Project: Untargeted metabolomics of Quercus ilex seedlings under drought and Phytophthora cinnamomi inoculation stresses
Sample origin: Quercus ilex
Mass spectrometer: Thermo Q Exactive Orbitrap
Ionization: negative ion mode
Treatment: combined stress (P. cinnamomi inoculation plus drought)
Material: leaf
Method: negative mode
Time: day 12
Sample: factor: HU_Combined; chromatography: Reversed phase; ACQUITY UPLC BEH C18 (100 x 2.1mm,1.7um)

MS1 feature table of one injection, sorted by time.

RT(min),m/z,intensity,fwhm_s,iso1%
2.36,100.9336,2.3e6,2,-
2.36,112.9822,2.2e6,4,-
2.38,100.9336,2.4e6,4,-
2.38,563.1617,7.4e5,6,21
2.38,113.9888,6.4e6,4,-
2.40,78.9590,4.3e6,3,-
2.43,595.1361,8.7e5,7,-
2.44,691.1070,1.8e6,20,34
2.44,101.0243,9.4e5,21,-
2.45,419.0596,6.5e6,10,19
2.45,303.0509,3.3e6,10,-
2.45,341.0431,2.9e6,9,-
2.45,373.0539,1.6e6,7,-
2.45,591.1145,7.8e5,19,-
2.45,100.9336,2.4e6,3,-
2.46,423.0022,8.3e5,9,25
2.47,403.0436,7.2e6,8,16
2.47,343.0400,1.0e6,9,-
2.48,78.9590,4.4e6,3,-
2.48,112.9815,2.0e6,5,-
2.49,96.9601,2.2e6,4,-
2.49,153.0193,6.4e6,11,9
2.49,100.9335,2.5e6,4,-
2.50,131.0349,2.1e6,10,-
2.50,473.1069,1.5e6,7,19
2.51,451.1458,2.5e6,21,23
2.52,421.1352,5.0e6,8,20
2.53,113.0242,1.1e6,19,-
2.53,78.9590,4.8e6,3,-
2.55,113.9888,6.4e6,9,-
2.55,112.9897,2.1e6,20,-
2.55,89.0244,1.6e6,15,-
2.55,112.9818,2.4e6,7,-
2.55,112.9819,2.3e6,7,-
2.58,113.9888,6.4e6,3,-
2.59,100.9335,2.4e6,2,-
2.62,78.9590,5.2e6,6,-
2.62,295.1032,2.0e6,12,13
2.63,173.0818,2.0e6,16,10
2.68,125.0243,2.1e6,14,-
2.68,89.0244,1.5e6,7,5
2.68,113.9888,7.2e6,6,-
2.68,78.9590,5.9e6,4,-
2.68,100.9335,2.3e6,5,-
2.72,78.9590,5.3e6,1,-
2.72,279.1084,9.7e5,23,13
2.73,198.9364,3.0e6,153,-
2.74,78.9590,5.2e6,2,-
2.74,113.0249,8.4e5,2,-
2.76,96.9603,2.4e6,3,-
2.76,291.8745,9.9e5,36,-
2.77,204.9022,1.3e6,59,-
2.77,96.9601,2.7e6,4,-
2.79,89.0244,1.5e6,8,-
2.81,113.9888,6.5e6,3,-
2.83,134.8946,1.1e6,65,-
2.84,78.9590,5.6e6,8,-
2.84,142.9750,2.4e6,155,-
2.84,314.9053,1.3e6,33,-
2.85,536.5717,1.5e6,18,-
2.87,212.9108,8.6e5,43,-
2.88,216.9283,4.7e6,80,-
2.88,247.8578,7.7e5,36,-
2.90,78.9590,5.5e6,2,-
2.90,207.9311,4.8e6,143,-
2.90,241.8921,4.5e6,83,2
2.90,536.0700,2.8e6,21,-
2.90,100.9336,2.5e6,7,-
2.90,285.9085,9.0e5,71,-
2.90,101.0243,8.9e5,9,-
2.90,284.9158,8.2e5,38,-
2.91,75.0087,7.3e5,1,-
2.93,154.9282,1.0e6,35,-
2.93,198.9179,8.3e5,40,-
2.93,117.9286,1.7e6,163,-
2.93,75.0087,7.5e5,4,-
2.94,239.9030,9.1e5,85,-
2.96,309.8794,1.0e6,42,-
2.96,439.0493,1.0e6,19,18
2.96,423.0337,9.4e5,19,18
2.98,235.9261,7.1e6,90,-
2.98,325.0564,5.7e6,19,-
2.98,78.9590,5.2e6,3,-
2.98,100.9336,2.5e6,6,-
2.98,145.9307,1.4e6,145,-
2.98,232.9444,1.2e6,85,-
3.02,89.0244,1.4e6,4,-
3.02,248.9603,9.9e5,41,-
3.03,78.9590,4.9e6,5,-
3.06,147.0663,4.5e6,9,-
3.06,100.9336,2.4e6,1,-
3.09,78.9590,4.1e6,1,-
3.10,174.9560,1.9e6,101,-
3.10,519.1331,7.8e5,4,25
3.11,503.1176,2.1e6,4,18
3.11,405.1402,1.0e6,4,20
3.12,100.9336,2.6e6,28,-
3.13,78.9590,4.0e6,4,-
3.13,147.0298,7.7e5,242,-
3.14,593.1301,4.1e6,6,31
3.14,89.0244,1.5e6,33,-
3.14,75.0087,7.6e5,52,-
3.16,439.0491,8.3e5,4,19
3.16,78.9590,3.4e6,43,-
3.16,423.0337,1.3e6,4,18
3.19,633.0734,4.3e6,3,30
3.19,591.1568,3.8e6,3,26
3.19,475.0337,2.1e6,3,-
3.19,316.0329,2.0e6,3,33
3.20,746.0944,4.9e6,3,74
3.20,198.0772,3.0e6,5,11
3.20,113.9888,6.6e6,3,-
3.20,156.0666,2.8e6,10,-
3.20,701.0712,1.4e6,3,69
3.22,527.0648,6.0e6,3,54
3.22,309.1191,2.7e6,4,16
3.22,697.0563,1.4e6,3,85
3.23,735.0541,2.1e6,3,63
3.23,685.0576,9.2e5,3,90
3.24,680.1018,2.8e6,3,71
3.25,550.0314,2.2e6,2,56
3.25,528.0362,1.1e6,2,56
3.27,782.0610,2.2e6,2,72
3.27,672.1042,7.5e5,3,51
3.28,318.0994,8.2e5,3,19
3.28,393.0499,6.7e6,3,15
3.28,610.0601,6.0e6,2,63
3.28,481.1386,8.6e5,3,22
3.30,611.0666,2.5e6,4,61
3.30,323.1347,2.3e6,6,15
3.30,671.0968,1.3e6,2,74
3.31,401.1089,2.4e6,3,17
3.31,218.1034,1.9e6,5,9
3.32,487.1097,2.5e6,2,27
3.32,881.0458,1.3e6,3,41
3.32,783.5702,1.2e6,2,13
3.32,897.1885,7.6e5,3,44
3.33,117.0556,6.1e6,4,6
3.33,830.0973,2.0e6,3,86
3.33,483.0781,1.3e6,6,23
3.33,87.0087,8.0e5,57,-
3.35,469.0050,5.3e6,4,22
3.35,299.0771,1.3e6,5,14
3.35,335.1347,1.2e6,3,19
3.35,497.1303,2.0e6,2,26
3.35,748.1099,1.7e6,2,73
3.36,576.1273,3.8e6,3,70
3.36,405.0497,3.4e6,3,18
3.36,443.1771,9.5e5,3,21
3.36,533.0701,9.3e5,3,25
3.37,475.0338,2.6e6,4,48
3.37,536.0702,2.4e6,2,50
3.37,184.0615,1.8e6,4,-
3.37,541.0260,8.9e5,2,49
3.37,610.0599,1.8e6,2,60
3.38,113.9888,5.7e6,4,-
3.38,279.1085,1.3e6,5,13
3.38,849.1287,1.1e6,2,37
3.38,978.1420,7.8e5,3,87
3.39,327.0509,3.7e6,3,18
3.39,561.0652,2.9e6,3,22
3.39,509.0935,1.5e6,3,25
3.39,531.0754,8.0e5,3,23
3.39,633.0733,6.2e6,3,29
3.39,316.0328,2.7e6,3,31
3.39,451.1247,2.1e6,7,24
3.39,834.1104,1.7e6,2,88
3.39,686.0649,1.0e6,3,-
3.41,601.0548,3.3e6,3,67
3.41,659.0598,8.5e5,3,80
3.41,613.0534,5.8e6,3,69
3.41,662.0419,1.5e6,4,59
3.42,651.5215,1.7e6,3,63
3.42,405.0826,1.0e6,6,20
3.43,617.0688,1.4e6,2,64
3.44,881.1937,3.3e6,3,52
3.44,204.0302,1.6e6,5,13
3.44,584.6265,1.1e6,10,-
3.44,754.0919,9.4e5,3,73
3.44,433.0986,8.6e5,3,21
3.44,467.1196,2.2e6,3,24
3.45,620.0729,9.9e5,4,56
3.45,481.1385,9.1e5,3,21
3.45,584.1249,1.6e6,12,25
3.45,211.0612,1.1e6,4,11
3.47,353.0877,1.9e6,5,20
3.47,951.0748,8.9e5,3,49
3.48,593.1300,3.6e6,4,34
3.48,313.0565,8.6e5,4,-
3.49,419.0984,1.3e6,7,23
3.49,576.6289,1.2e6,3,13
3.50,279.1084,2.0e6,4,14
3.52,137.0243,2.5e6,5,10
3.52,671.0976,8.9e5,2,55
3.52,145.0505,7.8e5,5,-
3.52,664.0706,6.2e6,3,78
3.52,465.1039,1.1e6,7,24
3.53,113.9888,5.9e6,3,-
3.54,183.0298,1.1e6,5,-
3.55,100.9335,1.9e6,2,-
